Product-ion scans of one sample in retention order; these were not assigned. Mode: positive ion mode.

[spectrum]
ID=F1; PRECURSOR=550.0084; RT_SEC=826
• 113.9647: 63
• 115.9599: 151
• 131.9741: 57
• 133.9707: 104
• 151.9815: 59
• 247.9326: 38
• 248.9118: 26
• 256.9597: 25
• 319.9327: 28
• 320.9176: 30
• 321.9305: 42
• 341.9487: 22
• 370.9736: 24
• 470.9861: 41
• 526.0270: 22
• 526.4980: 36
• 526.9934: 999
• 527.3433: 23
• 527.4957: 205
• 527.9900: 69
• 536.9870: 30
• 538.4979: 112

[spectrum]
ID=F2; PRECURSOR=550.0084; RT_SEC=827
• 95.0107: 31
• 113.9645: 61
• 115.9591: 217
• 133.9698: 182
• 151.9821: 63
• 175.9985: 30
• 184.9510: 60
• 245.9295: 30
• 247.9243: 57
• 431.9452: 32
• 433.9441: 33
• 470.9837: 54
• 525.9973: 65
• 526.5010: 74
• 526.9914: 999
• 527.4934: 182
• 527.9936: 61
• 528.5081: 30
• 537.0113: 33
• 538.4985: 216
• 538.9849: 57
• 543.9612: 30

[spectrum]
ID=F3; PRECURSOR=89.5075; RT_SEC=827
• 78.0003: 36
• 82.9972: 23
• 86.0063: 84
• 87.0046: 999

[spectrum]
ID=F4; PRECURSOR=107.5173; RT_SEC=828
• 86.0061: 999
• 87.0033: 403
• 88.9481: 194
• 89.0121: 271
• 89.9028: 240
• 89.9624: 225
• 95.0135: 372
• 96.0103: 240
• 98.0157: 201
• 98.0782: 248
• 105.0112: 232

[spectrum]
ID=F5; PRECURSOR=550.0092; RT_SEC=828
• 90.9478: 22
• 113.9653: 33
• 115.9608: 128
• 131.9743: 24
• 133.9678: 194
• 151.9817: 36
• 155.9830: 23
• 246.8169: 24
• 247.9332: 47
• 250.9101: 29
• 256.9621: 27
• 319.9376: 25
• 470.9860: 47
• 525.9963: 67
• 526.4847: 53
• 526.9917: 999
• 527.4961: 257
• 527.9965: 77
• 528.4951: 25
• 538.5020: 153
• 539.0003: 33
• 550.0037: 25

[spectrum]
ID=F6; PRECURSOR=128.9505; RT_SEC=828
• 87.9688: 108
• 88.9723: 130
• 89.9408: 97
• 90.9487: 65
• 114.0423: 275
• 114.9727: 999
• 117.0161: 151
• 118.0180: 113
• 118.9411: 92
• 119.0159: 313
• 119.9694: 130
• 125.9324: 119
• 128.9482: 978

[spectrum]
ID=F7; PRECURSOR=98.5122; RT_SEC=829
• 77.9985: 56
• 86.0084: 34
• 87.0044: 967
• 90.9482: 29
• 96.0093: 999
• 97.0090: 32

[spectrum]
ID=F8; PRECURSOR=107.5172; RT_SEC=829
• 86.0061: 999
• 87.0037: 639
• 89.9654: 220
• 95.0113: 569
• 96.0068: 280
• 97.0070: 330
• 98.0127: 539
• 103.9532: 270

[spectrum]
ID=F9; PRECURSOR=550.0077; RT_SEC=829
• 113.9638: 28
• 115.9592: 132
• 116.9594: 26
• 131.9774: 25
• 133.9687: 167
• 151.9811: 32
• 247.9331: 36
• 250.9105: 21
• 453.9555: 22
• 525.9928: 68
• 526.5013: 48
• 526.9935: 999
• 527.4933: 161
• 527.9980: 51
• 537.5139: 21
• 538.5035: 165
• 539.0178: 79

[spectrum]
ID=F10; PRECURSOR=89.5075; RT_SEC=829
• 77.9988: 46
• 86.0062: 93
• 87.0040: 999

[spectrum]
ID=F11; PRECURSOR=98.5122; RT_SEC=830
• 77.9992: 41
• 86.0071: 47
• 87.0041: 999
• 90.9485: 62
• 95.0107: 62
• 96.0090: 881
• 97.0088: 71

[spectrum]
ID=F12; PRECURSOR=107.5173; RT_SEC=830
• 86.0073: 898
• 89.9378: 232
• 95.0109: 636
• 96.0079: 474
• 98.0120: 999
• 105.0160: 323

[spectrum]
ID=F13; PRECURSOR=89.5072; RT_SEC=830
• 77.9984: 45
• 86.0070: 124
• 87.0045: 999

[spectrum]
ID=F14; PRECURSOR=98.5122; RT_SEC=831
• 77.9971: 25
• 86.0060: 85
• 87.0039: 820
• 90.9472: 33
• 95.0088: 62
• 96.0095: 999

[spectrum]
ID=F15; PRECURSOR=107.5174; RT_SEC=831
• 77.9922: 246
• 85.9940: 181
• 86.0071: 999
• 87.0029: 579
• 88.9546: 253
• 88.9735: 188
• 94.9904: 261
• 95.0125: 977
• 96.0109: 434
• 97.0072: 217
• 97.9539: 376
• 98.0150: 246
• 104.0177: 232
• 106.0101: 94

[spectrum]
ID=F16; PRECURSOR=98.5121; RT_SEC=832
• 77.9979: 38
• 86.0079: 47
• 87.0039: 883
• 90.9467: 102
• 95.0119: 82
• 96.0095: 999
• 97.0094: 41

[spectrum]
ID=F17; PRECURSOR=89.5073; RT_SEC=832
• 77.9988: 60
• 86.0049: 60
• 87.0043: 999

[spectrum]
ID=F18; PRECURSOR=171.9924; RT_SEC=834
• 87.9698: 108
• 88.9358: 92
• 90.9047: 125
• 107.9528: 100
• 108.9883: 104
• 122.0220: 108
• 128.9447: 112
• 130.0058: 312
• 130.9654: 420
• 140.9307: 112
• 148.0155: 379
• 148.9769: 999
• 149.9437: 516
• 150.0133: 708
• 150.9697: 117
• 151.0205: 117
• 153.0919: 154
• 155.9748: 158
• 156.9837: 150
• 157.9842: 187
• 160.9701: 108
• 161.9415: 117

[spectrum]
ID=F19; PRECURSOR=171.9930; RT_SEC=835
• 82.9243: 100
• 84.9632: 138
• 89.9456: 75
• 90.9031: 78
• 112.9559: 81
• 113.9653: 163
• 125.9590: 110
• 130.0091: 263
• 130.9637: 207
• 131.9288: 128
• 131.9746: 97
• 141.9594: 182
• 147.9852: 94
• 148.0177: 404
• 148.9774: 999
• 149.9667: 122
• 149.9807: 157
• 150.0144: 761
• 150.9669: 113
• 155.9741: 138
• 159.9702: 175
• 167.9519: 150

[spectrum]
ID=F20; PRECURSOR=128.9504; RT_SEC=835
• 86.0974: 77
• 88.9630: 80
• 90.9466: 60
• 107.0473: 137
• 107.9521: 93
• 113.9587: 100
• 114.9722: 406
• 116.9725: 53
• 117.0019: 43
• 117.9768: 107
• 118.9442: 63
• 119.0126: 97
• 128.9499: 999

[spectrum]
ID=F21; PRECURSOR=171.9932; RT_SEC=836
• 88.9548: 113
• 113.9364: 113
• 113.9611: 251
• 116.9676: 120
• 122.0192: 337
• 126.9665: 92
• 130.0047: 266
• 130.9680: 290
• 131.9291: 181
• 131.9701: 106
• 132.0072: 220
• 138.9888: 128
• 147.9666: 92
• 148.0252: 191
• 148.9769: 999
• 149.9387: 195
• 150.0149: 896
• 154.9612: 159
• 155.9756: 106
• 158.9649: 117
• 159.9714: 138
• 167.9475: 96

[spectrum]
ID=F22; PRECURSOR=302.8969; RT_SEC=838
• 173.8759: 149
• 177.8760: 201
• 180.8853: 195
• 197.8956: 219
• 208.8840: 235
• 214.9098: 152
• 226.8952: 478
• 238.8755: 140
• 239.8825: 128
• 251.8934: 171
• 253.8806: 999
• 254.8891: 207
• 255.9104: 177
• 262.9039: 146
• 263.8680: 143
• 271.8928: 256
• 274.8982: 137
• 276.8972: 530
• 277.9015: 174
• 280.8648: 231
• 281.8723: 740
• 282.8833: 411

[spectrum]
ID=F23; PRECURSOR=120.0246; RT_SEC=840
• 86.0113: 35
• 87.0055: 32
• 96.0093: 29
• 108.0164: 999
• 111.9670: 29
• 112.9763: 70
• 113.9640: 113
• 114.9733: 28
• 117.0213: 38
• 117.9357: 32
• 118.0239: 96

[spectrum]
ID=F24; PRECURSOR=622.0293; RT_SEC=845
• 182.9746: 76
• 220.8622: 57
• 238.9678: 62
• 264.1565: 72
• 274.8095: 72
• 289.9448: 60
• 311.9543: 110
• 322.7462: 62
• 332.9421: 62
• 338.8929: 74
• 353.7484: 57
• 395.9591: 64
• 410.2859: 57
• 477.9724: 117
• 517.8372: 93
• 523.1005: 55
• 539.9974: 62
• 541.5006: 57
• 558.0200: 148
• 564.7939: 64
• 592.4742: 79
• 622.0280: 999

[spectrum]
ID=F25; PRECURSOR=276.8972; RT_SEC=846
• 116.9327: 139
• 149.0209: 116
• 183.9085: 185
• 189.8663: 120
• 191.8655: 116
• 195.9158: 116
• 197.8929: 130
• 203.9383: 204
• 209.9408: 111
• 213.9189: 999
• 214.9263: 204
• 226.8940: 171
• 227.0338: 125
• 231.9314: 467
• 236.9388: 185
• 246.9232: 176
• 252.2007: 116
• 253.8780: 467
• 254.9513: 574
• 255.8765: 116
• 271.8891: 148
• 276.8980: 213

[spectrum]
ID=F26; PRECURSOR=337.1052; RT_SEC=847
• 85.1028: 93
• 87.9676: 123
• 134.9890: 97
• 203.9021: 86
• 207.8953: 112
• 215.0283: 82
• 219.9084: 97
• 240.8399: 82
• 275.8627: 157
• 278.8781: 86
• 288.8708: 104
• 289.8755: 127
• 292.8946: 93
• 295.9025: 101
• 296.8416: 86
• 306.9083: 108
• 308.8586: 97
• 313.3572: 104
• 314.3534: 127
• 331.8530: 112
• 332.8615: 145
• 337.1069: 999

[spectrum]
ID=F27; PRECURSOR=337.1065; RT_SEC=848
• 143.8833: 84
• 151.9752: 104
• 154.9930: 92
• 190.9035: 108
• 215.9051: 96
• 216.8498: 108
• 220.8454: 92
• 222.8995: 92
• 248.8686: 96
• 264.0860: 88
• 275.0769: 116
• 290.8650: 104
• 293.8649: 104
• 300.8919: 128
• 309.9279: 92
• 310.9327: 100
• 313.3408: 92
• 319.2530: 96
• 324.8422: 104
• 329.7966: 88
• 331.8517: 88
• 337.1073: 999

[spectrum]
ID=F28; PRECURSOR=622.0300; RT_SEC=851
• 123.9993: 45
• 164.9582: 40
• 219.8796: 37
• 241.9489: 40
• 264.9428: 37
• 290.9364: 52
• 334.9493: 47
• 351.8354: 38
• 392.8551: 48
• 434.2429: 62
• 464.7626: 47
• 475.5663: 58
• 480.2819: 47
• 487.7989: 53
• 508.7776: 57
• 517.3168: 43
• 520.9132: 40
• 540.0056: 112
• 559.0241: 53
• 586.6734: 40
• 608.7237: 42
• 622.0301: 999

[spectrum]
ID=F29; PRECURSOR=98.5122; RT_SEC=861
• 87.0043: 999
• 96.0097: 938

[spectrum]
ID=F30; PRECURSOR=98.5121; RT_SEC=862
• 74.9537: 86
• 87.0030: 652
• 90.9502: 272
• 95.0310: 138
• 96.0096: 999

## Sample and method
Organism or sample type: Mus musculus
Acquired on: maXis
Study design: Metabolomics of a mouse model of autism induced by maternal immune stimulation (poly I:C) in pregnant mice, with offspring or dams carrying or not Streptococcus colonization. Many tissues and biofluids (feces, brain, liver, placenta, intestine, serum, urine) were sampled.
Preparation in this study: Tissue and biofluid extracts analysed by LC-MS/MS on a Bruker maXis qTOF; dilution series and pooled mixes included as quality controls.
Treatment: poly I:C, Streptococcus
Material: urine
Data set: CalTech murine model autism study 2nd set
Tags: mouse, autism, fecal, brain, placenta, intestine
